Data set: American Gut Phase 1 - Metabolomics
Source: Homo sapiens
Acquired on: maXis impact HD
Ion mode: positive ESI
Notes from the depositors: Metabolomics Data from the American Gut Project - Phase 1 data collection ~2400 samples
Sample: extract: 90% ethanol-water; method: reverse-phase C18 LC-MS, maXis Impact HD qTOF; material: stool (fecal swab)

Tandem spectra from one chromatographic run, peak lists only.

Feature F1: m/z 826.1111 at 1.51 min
118.0619 9
132.0800 8
175.0277 11
182.9689 8
188.0715 17
205.0960 11
345.0995 9
352.9576 11
377.0388 11
393.9850 10
457.9835 9
492.1147 11
540.0004 19
558.0183 17
595.0842 10
602.0198 9
621.9296 10
622.0304 100
623.0466 26
624.0484 13
625.0262 8
727.9125 10

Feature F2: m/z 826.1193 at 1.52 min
188.0680 23
205.0995 42
206.0974 20
331.2150 9
343.0946 12
350.0270 8
363.8141 8
383.1509 11
397.4725 8
406.9896 8
470.8667 9
477.9770 9
494.0141 8
540.0076 10
565.7739 9
565.8555 8
594.4295 8
622.0272 100
623.0328 19
626.3678 8
694.2570 8
810.1591 8

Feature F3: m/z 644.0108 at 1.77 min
218.9751 3
231.2373 5
261.0954 5
293.0901 4
299.1278 3
313.0976 4
319.9795 4
321.1582 4
412.2068 4
443.9195 4
455.9534 4
489.0761 7
518.9814 4
562.1167 6
563.7601 4
580.7897 5
602.0608 4
604.1524 4
618.8184 6
641.0146 12
641.5052 4
644.0115 100

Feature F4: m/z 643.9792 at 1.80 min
204.9803 59
206.1066 61
210.9220 61
213.0397 61
221.9772 52
231.0631 91
246.9199 57
258.0316 57
306.0038 73
309.9510 82
346.0189 61
373.9637 52
394.9805 61
418.1200 50
452.9563 100
475.7112 66
478.5109 73
494.0823 59
509.1729 55
622.2410 57
640.9987 70
641.9861 68

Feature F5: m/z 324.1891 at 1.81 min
83.0490 6
120.0828 6
137.0701 7
140.9071 6
146.0757 6
148.0475 6
151.0921 7
162.0581 6
177.1059 8
189.1032 11
206.1301 7
207.1328 9
232.0484 7
247.1012 8
257.1392 6
264.0127 6
279.9025 6
280.0916 7
284.0589 8
306.1526 6
307.0863 6
324.1883 100

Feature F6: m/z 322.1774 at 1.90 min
76.0881 5
124.0768 20
125.0740 3
127.1041 5
132.0398 4
136.0746 45
164.0704 100
181.0969 6
182.0796 95
183.0792 16
184.0973 6
194.0749 4
207.0780 4
233.0065 6
239.1435 3
251.0171 3
252.0346 6
265.0692 4
276.0867 4
287.1575 5
287.8495 3
305.0770 4

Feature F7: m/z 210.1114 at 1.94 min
96.0409 17
109.1006 17
131.1061 18
147.1069 17
152.9520 13
168.0506 14
193.1029 18
196.0586 33
210.1138 100

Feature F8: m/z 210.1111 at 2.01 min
96.0402 7
109.0453 6
112.0844 10
127.0080 6
133.0844 8
151.0726 8
153.0540 13
165.0947 5
167.0210 6
168.0707 8
169.0666 11
173.0905 8
183.0897 13
185.9209 6
192.9435 6
196.0634 11
210.1099 100

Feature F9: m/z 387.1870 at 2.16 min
132.0614 8
149.1083 6
157.0777 7
158.0612 7
180.0646 6
187.1492 10
203.0630 6
206.1137 7
212.0962 6
245.1042 7
278.0750 8
287.0728 8
287.2450 6
297.1587 41
298.1087 9
329.8110 10
337.1792 8
351.1484 7
353.1484 7
367.1404 10
377.0121 9
387.1852 100

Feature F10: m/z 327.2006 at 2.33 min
89.0587 100
107.0655 6
127.0938 7
133.0582 8
133.0846 90
139.0812 8
176.0755 8
177.1112 50
179.1142 8
195.1152 10
210.1078 9
217.0374 6
223.1417 8
239.1491 21
264.0334 10
265.2656 8
283.1530 10
299.1088 9
303.1635 7
318.1490 7
325.0783 12
325.1721 9

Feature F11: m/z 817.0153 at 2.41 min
123.0785 3
221.0180 5
227.9920 3
238.9814 10
240.9823 5
347.1040 4
419.0023 100
419.9979 7
421.0002 83
422.0053 8
422.9986 18
472.9404 4

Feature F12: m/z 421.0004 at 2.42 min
89.0802 3
120.0816 3
127.0392 5
163.0113 3
182.9816 2
200.9936 3
221.0164 6
223.0202 5
223.0813 3
237.0247 4
238.9844 14
240.9780 7
279.0587 3
311.0074 3
328.9896 4
330.3807 3
332.9969 2
418.1923 3
419.0034 75
419.0873 3
419.1735 4
421.0001 100

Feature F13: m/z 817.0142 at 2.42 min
163.0129 3
221.0180 7
223.0188 4
238.9850 14
240.9798 4
416.0003 4
416.9998 5
417.9887 5
419.0047 100
420.0077 15
420.9994 93
422.0059 18
423.0015 24
424.0062 4

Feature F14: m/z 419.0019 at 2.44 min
158.9934 3
163.0145 3
182.9823 3
187.0703 3
200.9875 13
202.9854 5
203.0087 5
219.0185 5
219.9838 3
221.0145 7
236.9707 3
237.9755 3
238.9829 13
240.9848 4
246.9732 3
309.0000 3
317.9973 3
320.0046 4
326.9819 3
327.9854 4
344.1155 3
419.0020 100

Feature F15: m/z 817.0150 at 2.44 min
221.0185 10
223.0147 7
238.9839 5
240.9837 5
416.9944 8
417.4940 4
417.9965 4
419.0031 100
420.0026 11
420.9985 83
422.0051 12
422.9986 11
423.9964 5
496.0248 3

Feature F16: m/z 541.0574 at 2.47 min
156.0101 44
271.0312 100
272.0328 16
273.0280 4

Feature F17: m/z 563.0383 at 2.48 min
184.0971 4
291.1121 3
292.9491 3
293.0122 100
294.0162 14
295.0099 16
311.0284 9
481.2627 4
560.2774 5

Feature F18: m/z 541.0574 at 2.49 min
156.0101 43
157.0140 7
271.0307 100
272.0349 10
273.0289 7

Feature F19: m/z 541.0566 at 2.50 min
155.9737 3
156.0109 36
160.9863 4
162.1849 5
177.0827 3
207.0729 3
228.1093 4
228.2016 4
271.0296 100
272.0306 13
273.0258 10
298.0954 4
355.1898 3
427.1085 5
538.2515 3
539.2156 3

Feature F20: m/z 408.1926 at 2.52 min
120.0786 13
182.8054 11
197.0742 9
207.0094 13
225.1527 11
233.1670 30
243.0243 9
262.1709 9
263.0168 9
268.0986 11
275.0879 10
298.0985 9
340.1757 8
349.1828 44
350.1827 10
361.1874 10
367.0851 10
389.1146 10
389.2447 11
402.7108 10
406.2508 15
408.1906 100

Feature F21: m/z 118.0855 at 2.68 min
90.9016 7
118.0848 100

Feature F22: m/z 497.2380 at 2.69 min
81.0667 6
107.8772 7
125.0731 9
163.0733 9
202.0822 6
215.1434 6
257.1060 8
325.1954 11
343.1178 7
347.0477 6
362.6622 10
374.2527 7
378.2120 6
396.1306 8
402.0344 7
407.1714 6
417.2663 6
438.1573 7
481.0981 7
494.2147 13
495.2257 21
497.2321 100

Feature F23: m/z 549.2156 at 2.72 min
126.0909 4
133.0847 5
169.0465 4
215.1406 4
230.1173 6
273.0971 5
291.0829 8
312.1366 4
317.0620 4
354.6867 4
355.1557 4
358.1850 4
407.0266 4
414.2321 4
433.2038 6
471.1710 4
474.2153 4
491.2075 19
492.2073 9
547.1708 6
547.3474 4
549.2151 100

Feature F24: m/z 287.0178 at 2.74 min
92.0488 20
108.0427 18
109.0422 5
151.0756 4
156.0099 100
157.0136 7
158.0072 17
175.1086 6
189.1263 3
209.1167 3
225.1514 4
267.1565 5
285.0204 16
287.0183 26

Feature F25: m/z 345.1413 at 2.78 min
86.0968 3
140.0696 1
146.0605 2
162.0533 2
165.0208 2
166.0894 2
182.0810 2
186.1498 2
201.0749 2
203.1115 2
204.0625 12
207.0572 4
208.0540 2
210.0636 1
215.1292 2
238.0430 1
263.1610 2
290.1535 1
302.7234 2
343.1583 2
343.2081 2
345.1433 100

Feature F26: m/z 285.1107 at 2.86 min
86.0965 30
113.0579 27
139.0435 25
146.0410 100
159.0515 63
181.0478 24
189.0520 30
190.0650 23
199.0471 48
203.0759 89
212.0780 30
213.1079 95
225.0646 31
225.0919 48
226.1171 32
233.0649 37
234.1003 30
241.0921 23
247.1081 30
256.1027 30
261.0558 23
262.1099 26

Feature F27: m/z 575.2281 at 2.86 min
75.0421 3
81.0684 3
103.0386 5
151.1594 4
176.1106 3
181.0631 6
223.1133 3
243.0559 3
299.1400 3
328.1382 4
353.1752 3
360.4177 3
394.1126 3
412.9848 3
432.1603 3
517.2243 21
519.2214 5
531.2577 3
537.2128 4
572.3273 13
573.2144 6
575.2298 100

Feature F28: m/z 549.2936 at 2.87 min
87.0435 11
89.0580 36
103.0375 100
103.0727 5
131.0697 7
133.0854 48
134.0907 6
147.0643 26
175.0971 6
177.1100 24
191.0902 12
207.1217 7
235.1156 18
367.1990 5
437.2357 20
473.2513 5
485.2533 12
495.2424 58
531.2616 55
532.2678 12
547.3297 22
549.2960 49

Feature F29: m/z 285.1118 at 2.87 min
103.0440 25
126.0937 27
133.0111 19
137.0637 21
157.0104 22
159.0731 27
161.0578 48
170.0524 18
177.0491 16
199.0428 82
200.0529 46
209.0253 25
212.0658 39
213.1035 37
215.1230 31
219.2202 25
225.0876 100
234.0963 50
245.0236 30
256.1079 29
261.1369 20
278.1471 18

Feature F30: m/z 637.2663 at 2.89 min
126.0629 2
133.0808 3
190.0402 2
253.1442 3
261.9601 2
270.1615 2
283.1752 3
288.8383 2
291.1503 2
319.1829 2
329.1469 5
379.1040 2
388.0720 2
446.7777 2
521.2581 3
579.2062 2
579.2666 16
580.2657 6
581.2637 2
599.3405 2
626.2482 2
637.2692 100
